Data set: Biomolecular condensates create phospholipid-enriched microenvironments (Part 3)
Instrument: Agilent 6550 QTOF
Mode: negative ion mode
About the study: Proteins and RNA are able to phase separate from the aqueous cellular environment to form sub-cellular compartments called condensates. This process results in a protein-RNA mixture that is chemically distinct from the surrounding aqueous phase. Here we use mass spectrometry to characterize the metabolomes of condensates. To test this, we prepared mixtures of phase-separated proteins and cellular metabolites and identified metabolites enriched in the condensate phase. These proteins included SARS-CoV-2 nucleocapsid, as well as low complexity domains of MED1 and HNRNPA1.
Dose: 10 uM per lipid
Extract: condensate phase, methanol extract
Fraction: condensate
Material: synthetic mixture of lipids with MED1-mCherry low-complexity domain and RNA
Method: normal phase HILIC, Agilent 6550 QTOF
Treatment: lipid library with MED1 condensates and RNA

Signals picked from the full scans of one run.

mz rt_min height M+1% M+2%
311.169 1.12 1.7e6 - -
297.153 1.12 5.7e5 19 -
603.259 1.12 3.7e5 31 10
617.275 1.12 3.5e5 32 11
631.290 1.12 2.1e5 - -
126.953 1.14 1.2e5 - -
589.243 1.14 1.2e5 31 -
419.042 1.17 6.1e4 - -
326.031 1.19 2.3e5 19 -
146.966 1.19 8.2e4 - -
161.914 1.20 2.2e5 - -
207.012 1.20 1.1e5 - -
309.102 1.20 6.0e4 - -
248.974 1.22 1.5e6 2 -
110.976 1.22 4.4e5 - -
473.282 1.22 1.5e5 29 -
162.983 1.22 1.3e5 - -
118.993 1.22 7.4e4 - -
194.989 1.22 4.6e4 - -
485.283 1.23 2.8e6 29 5
133.992 1.23 1.3e6 4 5
171.011 1.23 5.4e5 9 -
112.986 1.23 5.2e5 - -
169.017 1.23 1.2e5 - -
68.996 1.23 9.7e4 - -
80.965 1.23 8.3e4 - -
144.992 1.23 7.3e4 - -
182.980 1.23 6.4e4 - -
185.013 1.23 6.1e4 - -
155.002 1.23 4.9e4 - -
426.083 1.25 8.4e5 16 7
170.998 1.25 4.5e5 - -
463.098 1.25 2.1e5 20 -
154.064 1.25 1.2e5 - -
140.986 1.25 8.6e4 - -
349.096 1.25 7.2e4 - -
155.071 1.25 6.4e4 - -
433.075 1.25 5.7e4 - -
653.300 1.25 5.1e4 - -
218.986 1.25 4.5e4 - -
777.372 1.27 2.4e5 43 11
403.066 1.28 3.0e5 15 7
664.308 1.28 1.1e5 35 -
139.004 1.28 6.9e4 - -
605.155 1.28 6.5e4 - -
692.339 1.28 6.0e4 34 -
946.349 1.30 5.6e5 57 18
636.277 1.30 1.3e5 30 -
608.245 1.30 1.1e5 25 -
935.979 1.30 1.1e5 22 -
681.269 1.30 7.9e4 41 -
580.214 1.30 7.3e4 26 -
422.229 1.30 7.1e4 25 -
269.212 1.30 6.3e4 - -
709.300 1.30 6.2e4 40 -
782.155 1.30 5.3e4 - -
846.168 1.30 5.3e4 - -
903.334 1.30 4.6e4 62 51
625.214 1.32 9.1e4 41 -
653.241 1.32 9.0e4 43 -
686.269 1.32 7.8e4 34 42
658.238 1.32 6.7e4 26 38
714.301 1.32 5.4e4 35 40
801.985 1.33 1.3e6 18 11
919.330 1.33 6.3e5 57 47
774.965 1.35 2.8e5 19 44
671.267 1.35 7.2e4 39 40
698.286 1.35 6.4e4 39 -
479.223 1.37 6.2e4 39 -
564.344 1.37 5.0e4 35 -
233.155 1.38 8.6e4 20 -
334.000 1.40 2.4e5 11 -
396.996 1.40 7.6e4 - -
337.142 1.40 6.7e4 - -
613.459 1.40 5.0e4 - -
239.129 1.40 4.8e4 - -
283.265 1.42 1.2e6 18 -
519.252 1.42 1.9e5 35 39
563.503 1.42 1.4e5 38 -
415.005 1.42 1.3e5 - -
341.987 1.42 1.2e5 - -
624.484 1.42 6.0e4 - -
453.236 1.42 5.5e4 26 -
319.241 1.43 3.4e5 20 33
561.489 1.43 3.0e5 41 -
352.010 1.43 2.1e5 11 -
281.249 1.43 2.0e5 - -
390.240 1.43 1.9e5 26 -
426.216 1.43 1.2e5 24 38
317.225 1.43 1.1e5 - -
387.987 1.43 6.2e4 - -
535.340 1.43 5.6e4 - -
559.471 1.43 4.8e4 - -
369.983 1.43 4.6e4 - -
410.223 1.45 5.4e6 21 31
255.234 1.45 2.6e6 16 2
437.242 1.45 1.2e6 23 5
61.988 1.45 1.1e6 - -
393.278 1.45 4.3e5 22 33
134.895 1.45 3.1e5 - -
234.005 1.45 1.8e5 14 -
293.206 1.45 1.6e5 16 -
292.213 1.45 1.0e5 - -
396.216 1.45 7.9e4 - -
227.202 1.47 5.0e5 16 -
372.304 1.47 1.9e5 26 34
365.246 1.47 1.4e5 21 35
242.177 1.47 1.0e5 16 -
341.161 1.47 8.8e4 - -
333.220 1.48 1.3e5 22 -
271.228 1.48 1.1e5 - -
335.232 1.48 1.0e5 - -
323.995 1.48 8.8e4 15 -
297.244 1.48 7.5e4 - -
299.259 1.48 6.9e4 - -
404.293 1.48 6.0e4 - -
303.990 1.48 5.1e4 - -
421.156 1.50 3.8e5 23 35
293.177 1.50 3.1e5 19 -
329.153 1.50 1.0e5 - -
345.149 1.50 8.8e4 - -
448.174 1.50 5.4e4 - -
121.030 1.52 1.7e6 7 -
309.171 1.52 2.9e5 17 -
269.140 1.52 1.6e5 16 -
282.882 1.52 1.0e5 - -
129.024 1.52 7.8e4 - -
353.200 1.52 7.6e4 - -
388.298 1.52 6.9e4 27 38
284.879 1.52 6.0e4 - -
250.910 1.53 2.4e5 - -
252.907 1.53 1.2e5 - -
253.145 1.53 8.4e4 - -
289.123 1.53 4.6e4 - -
313.065 1.55 1.9e5 15 -
352.213 1.55 1.8e5 - -
388.190 1.55 1.7e5 26 37
363.158 1.55 4.7e4 - -
402.907 1.56 2.9e5 14 55
233.155 1.56 8.1e4 16 -
365.978 1.56 5.4e4 - -
416.922 1.56 4.7e4 - -
218.939 1.58 4.6e5 6 47
394.274 1.58 3.5e5 - -
605.156 1.58 1.9e5 24 7
396.271 1.58 1.3e5 24 -
289.169 1.58 8.5e4 18 -
421.291 1.58 5.3e4 - -
370.935 1.60 2.3e5 13 55
183.067 1.60 1.2e5 - -
384.950 1.60 8.1e4 - -
407.229 1.61 8.9e4 - -
424.983 1.61 7.3e4 - -
426.982 1.61 4.6e4 - -
186.967 1.63 2.9e6 5 44
34.968 1.63 7.1e5 - -
59.014 1.63 4.2e5 - -
36.965 1.63 3.7e5 - -
211.011 1.63 2.6e5 9 15
241.108 1.63 1.1e5 - -
190.960 1.63 9.5e4 - -
381.010 1.63 7.9e4 - -
190.015 1.63 6.1e4 - -
522.931 1.63 5.8e4 - -
214.989 1.66 1.7e6 6 29
338.963 1.66 5.7e5 12 51
242.007 1.66 1.6e5 - -
352.979 1.66 8.1e4 - -
721.503 1.70 1.4e6 41 10
773.535 1.70 7.2e5 46 12
745.503 1.70 5.4e5 41 -
747.518 1.70 4.3e5 43 -
719.487 1.70 3.9e5 37 -
387.045 1.70 2.0e5 - -
170.083 1.70 1.5e5 - -
437.995 1.70 8.6e4 - -
389.043 1.70 8.5e4 - -
759.518 1.70 8.2e4 - -
1037.592 1.70 7.4e4 - -
733.502 1.70 7.3e4 - -
391.226 1.71 5.8e5 22 -
1013.593 1.71 2.6e5 48 -
1065.624 1.71 1.0e5 60 -
1039.607 1.71 6.9e4 - -
650.403 1.71 6.5e4 - -
1011.577 1.71 5.4e4 - -
292.088 1.73 3.8e6 18 2
683.316 1.73 1.3e5 - -
247.093 1.73 9.2e4 - -
273.072 1.73 8.3e4 - -
290.099 1.73 5.4e4 - -
215.067 1.75 4.7e4 - -
305.099 1.78 1.1e5 - -
291.153 1.80 1.6e6 - -
571.165 1.81 1.9e5 33 -
809.521 1.81 8.8e4 48 -
863.256 1.81 7.0e4 - -
198.955 1.85 5.4e4 - -
330.919 1.86 1.8e5 27 48
258.921 1.86 1.1e5 - -
312.909 1.88 1.8e5 27 47
232.925 1.88 4.7e4 - -
165.020 1.90 1.2e5 - -
336.899 1.90 7.8e4 - -
286.912 1.90 7.8e4 - -
208.936 1.91 1.6e6 - -
210.932 1.91 5.8e5 - -
172.958 1.91 8.2e4 - -
212.930 1.91 4.6e4 - -
209.935 1.93 1.5e5 - -
211.932 1.93 5.8e4 - -
293.176 1.95 8.2e4 - -
351.049 1.95 5.7e4 - -
326.031 1.96 3.2e5 19 -
154.966 1.96 2.8e5 - -
138.020 1.96 9.5e4 - -
403.066 1.96 8.3e4 - -
130.958 1.96 7.8e4 - -
233.155 1.96 7.1e4 - -
345.150 1.96 4.6e4 - -
182.023 1.98 8.5e4 - -
168.982 2.03 7.6e4 - -
288.014 2.03 5.5e4 - -
344.163 2.03 5.1e4 - -
344.998 2.06 6.7e4 - -
242.176 2.08 1.2e5 17 -
278.153 2.11 5.0e4 - -
343.995 2.13 4.3e5 - -
279.039 2.16 5.8e4 - -
691.399 2.18 6.1e4 47 41
92.928 2.24 1.8e5 - -
94.925 2.24 1.2e5 - -
388.189 2.26 6.8e4 - -
352.213 2.28 5.6e4 - -
110.976 2.33 1.0e5 - -
80.965 2.39 1.8e5 - -
261.135 2.39 8.7e4 - -
212.033 2.39 5.5e4 - -
719.486 2.44 1.3e5 39 -
94.981 2.44 5.9e4 - -
152.003 2.44 5.6e4 - -
391.225 2.44 5.3e4 - -
510.284 2.44 5.2e4 27 -
421.064 2.44 5.1e4 - -
447.134 2.46 1.7e5 22 -
745.502 2.46 1.6e5 43 -
423.252 2.46 1.2e5 23 -
524.299 2.46 1.2e5 26 -
91.040 2.46 1.1e5 - -
483.273 2.48 1.9e5 25 -
184.008 2.48 4.7e4 - -
721.504 2.49 1.1e6 41 10
497.168 2.49 4.3e5 27 12
773.534 2.49 4.2e5 45 12
747.518 2.49 2.6e5 43 11
809.520 2.49 1.8e5 48 13
335.047 2.49 1.1e5 14 -
483.152 2.49 8.8e4 29 -
154.018 2.49 6.1e4 - -
127.017 2.54 1.0e5 - -
311.154 2.56 8.3e4 - -
519.149 2.56 8.1e4 31 -
571.290 2.57 6.7e6 27 6
124.992 2.61 9.5e4 - -
291.153 2.62 1.2e6 - -
192.052 2.62 3.4e5 8 -
182.980 2.62 9.4e4 - -
284.027 2.64 7.3e4 - -
184.995 2.64 7.1e4 - -
1013.593 2.66 2.5e5 50 17
1143.585 2.66 1.7e5 60 -
166.985 2.66 1.6e5 - -
188.982 2.66 1.4e5 - -
136.892 2.66 1.2e5 - -
417.079 2.66 8.2e4 - -
1065.624 2.66 8.1e4 60 -
1039.607 2.66 5.9e4 51 -
387.070 2.66 5.2e4 - -
238.980 2.66 4.7e4 - -
264.952 2.67 7.4e5 7 14
400.954 2.67 7.5e4 - -
220.988 2.67 7.5e4 - -
863.381 2.69 1.1e6 38 11
248.081 2.69 4.8e5 30 -
241.073 2.69 1.0e5 - -
789.257 2.69 8.7e4 42 -
255.088 2.69 4.8e4 - -
89.024 2.71 9.7e4 - -
119.035 2.71 8.6e4 - -
103.004 2.74 7.3e4 - -
135.030 2.74 4.9e4 - -
402.083 2.94 8.3e5 14 6
109.992 2.94 1.9e5 - -
137.036 2.99 1.0e5 - -
105.019 3.10 1.2e5 - -
392.010 3.19 9.6e4 - -
138.986 3.22 7.4e4 - -
391.009 3.24 4.0e5 - -
112.986 3.25 3.3e5 - -
144.997 3.25 8.6e4 - -
162.983 3.29 5.5e4 - -
620.135 3.30 6.0e4 47 -
61.988 3.33 5.4e4 - -
315.041 3.35 1.9e5 - -
194.991 3.38 4.7e4 - -
68.996 3.40 6.1e4 - -
215.059 3.42 4.6e4 - -
247.093 3.57 9.1e4 - -
94.991 3.58 4.0e5 - -
292.156 3.58 2.4e5 - -
232.980 3.63 8.3e4 - -
125.001 3.77 1.6e6 2 -
152.987 3.90 3.1e5 - -
291.086 3.95 2.3e7 18 3
197.022 3.95 4.7e4 - -
112.938 4.05 2.8e5 - -
405.027 4.05 6.7e4 - -
165.040 4.06 4.6e4 - -
199.038 4.18 5.0e4 - -
294.091 4.28 6.7e4 - -
123.044 4.29 1.7e5 - -
145.540 4.29 1.2e5 - -
116.929 4.38 1.2e5 - -
195.052 4.44 9.3e4 - -
486.139 4.59 1.4e5 19 -
289.282 4.59 6.4e4 - -
194.050 4.61 4.8e5 - -
145.039 4.87 1.1e6 - -
496.268 5.29 1.5e5 26 -
788.358 5.29 1.3e5 35 -
128.036 5.29 8.3e4 - -
714.507 5.42 4.7e4 - -
341.109 5.49 5.5e4 - -
152.987 5.57 3.0e5 - -
112.937 5.67 1.2e5 - -
289.274 5.68 4.8e4 - -
496.267 5.82 1.3e5 25 -
788.358 5.83 1.0e5 35 -
138.983 6.03 6.5e4 - -
170.082 6.05 4.7e4 - -
138.971 6.06 6.8e4 - -
138.981 6.10 6.9e4 - -
128.036 6.26 7.9e4 - -
241.109 6.35 5.7e4 - -
289.275 6.53 4.8e4 - -
606.158 6.64 8.4e4 29 -
289.280 6.84 5.0e4 - -
605.156 6.89 3.7e5 - -
292.156 6.89 2.0e5 - -
289.273 6.94 5.0e4 - -
389.049 6.97 7.3e4 - -
335.048 7.16 1.1e6 11 2
315.042 7.16 3.1e5 12 -
161.021 7.17 3.2e5 - -
117.030 7.17 4.6e4 - -
289.279 7.25 4.6e4 - -
452.278 7.32 9.7e4 - -
147.030 7.39 7.9e4 - -
171.067 7.50 3.9e5 10 -
919.228 7.55 8.1e4 - -
351.050 7.67 2.0e5 - -
187.063 7.67 7.7e4 - -
161.045 7.70 4.8e4 - -
369.060 7.74 1.8e5 18 -
522.034 7.75 7.3e4 - -
701.326 7.75 5.2e4 - -
333.056 7.79 1.4e5 - -
386.033 7.79 5.7e4 - -
466.293 7.82 4.6e4 - -
409.236 7.83 6.1e4 - -
192.088 7.87 2.0e5 - -
187.097 7.87 4.8e4 - -
216.985 7.90 2.1e5 - -
117.020 7.97 1.6e5 - -
389.005 8.02 3.8e5 12 -
313.065 8.02 2.1e5 - -
163.025 8.02 4.9e4 - -
373.009 8.05 1.0e5 - -
174.041 8.07 5.8e5 8 -
116.035 8.08 5.5e4 - -
171.067 8.10 5.4e5 10 -
127.077 8.10 6.7e4 - -
160.026 8.13 8.6e5 - -
133.015 8.20 3.0e6 4 1
115.004 8.20 1.1e5 - -
236.989 8.21 1.1e5 14 -
194.906 8.28 1.2e5 - -
288.950 8.30 8.8e4 20 -
88.988 8.31 3.2e5 - -
272.089 8.31 2.4e5 - -
147.030 8.31 7.9e4 - -
252.015 8.31 4.7e4 - -
319.115 8.33 2.9e5 13 -
172.958 8.33 1.5e5 - -
310.902 8.33 1.4e5 - -
292.946 8.33 1.1e5 17 15
176.057 8.33 1.0e5 - -
233.925 8.33 7.1e4 - -
234.922 8.33 6.6e4 - -
292.892 8.35 1.8e5 - -
